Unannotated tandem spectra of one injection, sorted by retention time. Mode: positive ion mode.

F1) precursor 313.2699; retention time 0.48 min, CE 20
Product m/z|Height
121.064|100
132.900|41
146.813|9
186.909|48
187.175|9
194.994|29
204.944|33
208.855|9
212.922|9

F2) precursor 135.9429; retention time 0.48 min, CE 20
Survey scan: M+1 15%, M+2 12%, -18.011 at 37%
Product m/z|Height
44.990|90
46.427|90
105.387|90
112.633|90
114.977|90
121.528|100
127.449|90

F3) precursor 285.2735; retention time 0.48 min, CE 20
Product m/z|Height
45.035|91
57.069|100
61.896|16
134.077|16
156.143|91
189.046|16

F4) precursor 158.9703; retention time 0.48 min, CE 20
Product m/z|Height
55.934|100
56.942|19
70.957|58
74.981|8
132.007|8
134.952|8
146.012|8

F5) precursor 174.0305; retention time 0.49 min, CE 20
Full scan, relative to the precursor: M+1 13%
Product m/z|Height
46.193|90
63.669|100
69.383|90
73.468|90
127.306|90
137.458|90
140.486|90
152.475|90

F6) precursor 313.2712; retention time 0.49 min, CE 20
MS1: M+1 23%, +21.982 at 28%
Product m/z|Height
52.973|18
111.954|18
130.951|18
165.165|18
191.991|100
192.991|18
228.998|18
239.236|78
268.068|18

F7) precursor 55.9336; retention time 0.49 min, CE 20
Product m/z|Height
40.545|16
42.544|16
51.130|16
55.932|100

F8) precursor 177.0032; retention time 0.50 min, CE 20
Product m/z|Height
41.517|24
45.035|55
56.964|47
84.959|100

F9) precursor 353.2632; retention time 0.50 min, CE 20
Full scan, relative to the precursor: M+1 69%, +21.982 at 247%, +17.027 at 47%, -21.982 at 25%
Product m/z|Height
41.039|100
85.015|18
165.036|18
249.790|18
287.249|18
288.815|18
290.211|18
317.940|18
339.271|18

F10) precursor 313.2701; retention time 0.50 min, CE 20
Product m/z|Height
61.038|65
91.052|80
98.945|16
125.921|16
173.903|100
173.940|16
297.800|16
303.244|16

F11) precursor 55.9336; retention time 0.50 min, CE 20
Product m/z|Height
51.190|9
55.934|100

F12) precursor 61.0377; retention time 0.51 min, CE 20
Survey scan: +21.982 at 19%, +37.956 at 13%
Product m/z|Height
51.737|100

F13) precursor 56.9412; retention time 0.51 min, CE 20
Product m/z|Height
64.411|83
67.945|75
71.927|100
97.043|75
117.136|75
136.050|75
139.073|75
185.262|75
291.578|75
321.718|75

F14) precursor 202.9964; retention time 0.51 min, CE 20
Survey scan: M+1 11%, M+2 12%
Product m/z|Height
68.991|26
113.084|26
126.147|26
144.993|100
154.926|26
158.200|26

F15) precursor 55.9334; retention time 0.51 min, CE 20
Product m/z|Height
43.023|100
43.096|100

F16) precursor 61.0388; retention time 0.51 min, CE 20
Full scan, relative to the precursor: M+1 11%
Product m/z|Height
43.983|100
51.195|24

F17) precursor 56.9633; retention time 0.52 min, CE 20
Product m/z|Height
55.933|100
56.942|53
58.223|13
64.859|13
75.521|13
106.220|13
137.403|13
174.143|14
239.209|13
283.085|13

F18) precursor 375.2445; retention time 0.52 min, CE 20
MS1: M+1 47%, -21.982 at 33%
Product m/z|Height
57.954|4
82.061|4
146.818|4
182.993|4
237.888|4
242.937|30
285.050|16
305.965|4
351.890|26
375.247|100

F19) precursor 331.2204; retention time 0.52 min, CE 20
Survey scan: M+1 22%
Product m/z|Height
43.057|34
58.071|52
134.998|41
150.912|93
166.900|58
175.001|68
196.933|40
198.943|38
239.233|36
331.224|100

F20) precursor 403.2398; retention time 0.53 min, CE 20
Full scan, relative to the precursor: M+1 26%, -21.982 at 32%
Product m/z|Height
91.950|31
194.953|31
228.975|31
241.861|31
370.338|31
390.122|31
403.239|100

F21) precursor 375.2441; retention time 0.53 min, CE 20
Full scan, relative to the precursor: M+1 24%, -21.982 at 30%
Product m/z|Height
40.960|17
60.898|8
153.985|8
162.958|8
163.919|19
172.085|29
178.077|8
206.902|8
290.034|8
375.245|100

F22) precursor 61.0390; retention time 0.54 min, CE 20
Product m/z|Height
53.893|100

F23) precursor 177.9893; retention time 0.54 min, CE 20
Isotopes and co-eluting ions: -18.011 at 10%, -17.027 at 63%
Product m/z|Height
55.934|73
61.659|19
66.356|21
108.531|19
125.959|100

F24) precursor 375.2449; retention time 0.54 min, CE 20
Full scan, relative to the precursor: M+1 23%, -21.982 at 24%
Product m/z|Height
50.050|7
241.787|7
248.191|7
250.131|16
265.977|7
295.339|7
375.244|100

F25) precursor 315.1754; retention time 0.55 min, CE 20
Product m/z|Height
45.032|100
129.087|91
133.020|20
154.113|20
177.026|60
258.035|20
266.880|20
290.232|20

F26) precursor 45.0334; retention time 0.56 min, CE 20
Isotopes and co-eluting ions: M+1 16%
Product m/z|Height
40.751|35
45.032|100

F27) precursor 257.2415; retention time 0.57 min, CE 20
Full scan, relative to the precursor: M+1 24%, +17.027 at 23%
Product m/z|Height
43.017|79
55.032|17
76.926|77
135.921|48
159.016|100
172.959|17
252.211|17

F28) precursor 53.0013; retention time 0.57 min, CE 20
Product m/z|Height
40.421|100

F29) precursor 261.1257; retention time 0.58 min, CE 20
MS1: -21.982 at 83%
Product m/z|Height
55.932|76
60.040|16
68.962|16
127.952|85
131.077|69
203.967|89
261.127|100

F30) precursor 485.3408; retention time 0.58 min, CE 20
Product m/z|Height
81.910|17
117.053|65
157.815|17
177.122|17
248.868|46
271.828|17
277.752|17
340.854|100
359.200|37
441.308|50

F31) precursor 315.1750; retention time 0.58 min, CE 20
Product m/z|Height
116.994|98
136.047|82
182.931|67
189.791|18
191.989|33
253.945|100
274.238|18
276.967|61
312.915|18

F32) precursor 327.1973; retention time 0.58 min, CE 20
Product m/z|Height
45.034|100
122.067|16
193.934|21
310.185|16
317.200|16

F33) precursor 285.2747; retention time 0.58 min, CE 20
Product m/z|Height
55.054|56
56.020|100
59.047|75
188.011|17

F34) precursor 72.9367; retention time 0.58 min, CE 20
Product m/z|Height
41.637|100
43.850|100
44.284|100
46.845|100
48.287|100
53.745|100
59.489|100
67.268|100
67.715|100

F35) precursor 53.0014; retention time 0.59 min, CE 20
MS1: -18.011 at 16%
Product m/z|Height
42.436|15
47.842|15
53.002|100

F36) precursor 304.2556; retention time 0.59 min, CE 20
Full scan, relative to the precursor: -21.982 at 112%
Product m/z|Height
61.039|55
67.053|100
104.914|15
121.953|55
122.126|15
134.890|52
151.127|15
156.916|15
237.878|45
247.837|37

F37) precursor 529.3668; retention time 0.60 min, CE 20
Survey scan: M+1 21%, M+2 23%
Product m/z|Height
177.111|70
178.205|16
189.778|16
190.105|16
247.202|82
257.817|39
292.230|79
324.761|39
335.253|40
469.760|100

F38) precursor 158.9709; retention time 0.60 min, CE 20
Product m/z|Height
56.942|100
107.985|26
125.002|26
141.999|26
142.156|26

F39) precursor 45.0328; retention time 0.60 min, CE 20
Product m/z|Height
42.364|100

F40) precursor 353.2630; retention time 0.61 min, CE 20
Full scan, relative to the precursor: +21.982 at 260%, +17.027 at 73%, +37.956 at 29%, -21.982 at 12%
Product m/z|Height
45.031|68
46.010|10
57.068|100
118.076|57
158.830|10
230.888|10
343.919|10

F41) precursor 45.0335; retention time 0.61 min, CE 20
Product m/z|Height
42.009|100

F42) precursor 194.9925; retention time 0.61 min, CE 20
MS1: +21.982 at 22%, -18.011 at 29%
Product m/z|Height
45.032|100
64.038|10
113.968|10
137.082|10
193.009|10

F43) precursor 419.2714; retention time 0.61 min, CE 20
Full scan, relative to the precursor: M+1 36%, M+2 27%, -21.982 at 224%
Product m/z|Height
68.918|6
86.880|6
201.895|6
233.180|6
241.912|6
262.946|35
280.947|20
359.803|36
359.883|19
419.271|100

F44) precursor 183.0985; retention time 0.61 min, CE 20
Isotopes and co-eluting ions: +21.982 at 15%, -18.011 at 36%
Product m/z|Height
48.032|24
95.012|100
124.048|24
138.961|37
177.059|24

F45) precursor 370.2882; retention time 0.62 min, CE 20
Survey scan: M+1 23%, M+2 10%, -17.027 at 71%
Product m/z|Height
61.039|54
61.048|88
71.084|90
81.069|54
89.056|77
121.063|38
177.160|54
183.101|100
251.974|77
317.024|67

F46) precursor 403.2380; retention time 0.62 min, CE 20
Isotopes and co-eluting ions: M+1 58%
Product m/z|Height
90.979|11
146.973|53
163.039|11
174.056|11
249.746|11
255.285|11
258.889|34
309.143|64
318.368|20
403.241|100

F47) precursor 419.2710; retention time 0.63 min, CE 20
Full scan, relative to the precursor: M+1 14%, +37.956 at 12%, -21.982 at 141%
Product m/z|Height
116.958|16
122.118|16
147.852|16
190.207|16
244.940|16
302.767|16
335.737|16
350.103|16
373.344|16
419.271|100

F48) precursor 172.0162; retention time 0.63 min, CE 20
Product m/z|Height
46.065|88
76.916|22
111.051|22
165.938|100

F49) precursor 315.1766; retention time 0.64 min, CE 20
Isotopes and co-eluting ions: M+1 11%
Product m/z|Height
112.060|25
138.955|25
250.994|25
255.025|100
288.195|25

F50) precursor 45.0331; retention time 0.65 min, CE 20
Product m/z|Height
41.453|100

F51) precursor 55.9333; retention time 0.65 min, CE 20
Product m/z|Height
55.933|100

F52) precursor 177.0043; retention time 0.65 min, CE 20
Product m/z|Height
40.987|82
41.193|13
48.322|13
55.785|13
55.868|13
56.964|100
56.974|37
59.081|13
61.790|13
119.034|51

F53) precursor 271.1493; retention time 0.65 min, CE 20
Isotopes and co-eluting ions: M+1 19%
Product m/z|Height
150.934|58
152.985|100
187.939|58
207.096|16
221.128|16
265.245|16

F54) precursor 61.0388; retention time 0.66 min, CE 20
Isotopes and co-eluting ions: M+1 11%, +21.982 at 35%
Product m/z|Height
44.756|100

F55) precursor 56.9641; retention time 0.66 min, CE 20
Product m/z|Height
53.967|7
56.964|100

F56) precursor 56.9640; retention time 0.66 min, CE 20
Product m/z|Height
41.360|3
56.964|100

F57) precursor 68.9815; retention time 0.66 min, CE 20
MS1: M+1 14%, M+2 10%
Product m/z|Height
62.879|100

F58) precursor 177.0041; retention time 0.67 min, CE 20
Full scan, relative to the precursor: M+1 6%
Product m/z|Height
56.963|100
95.084|11
97.897|11
100.990|28
111.028|11
114.092|11
117.021|39
122.094|42

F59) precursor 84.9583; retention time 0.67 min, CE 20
Product m/z|Height
40.969|100
41.853|5
49.693|4
56.975|17
65.371|4
66.817|4
71.951|61

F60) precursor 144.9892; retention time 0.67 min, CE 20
Product m/z|Height
40.973|30
55.963|49
56.965|100
65.659|7
71.951|24
86.990|50
87.396|7
111.432|7
119.217|7
121.239|7

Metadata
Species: Homo sapiens
Mass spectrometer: Bruker TIMS tof MS
Study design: Evaluates filter aided sample preparation (FASP) as a way to isolate both protein and metabolite fractions from one urine sample. Metabolite profiles of FASP filtrate and FASP residue (concentrate) are compared with untreated raw urine by LC-MS.
Material: urine
Extract: untreated raw urine
Sample: factor: Metabolite peak Area; sample source: Urine; chromatography: Reversed phase; Bruker Intensity Solo 1.8 C18-2 (2.1 × 100 mm 1.8 μm 90 Å)
Study: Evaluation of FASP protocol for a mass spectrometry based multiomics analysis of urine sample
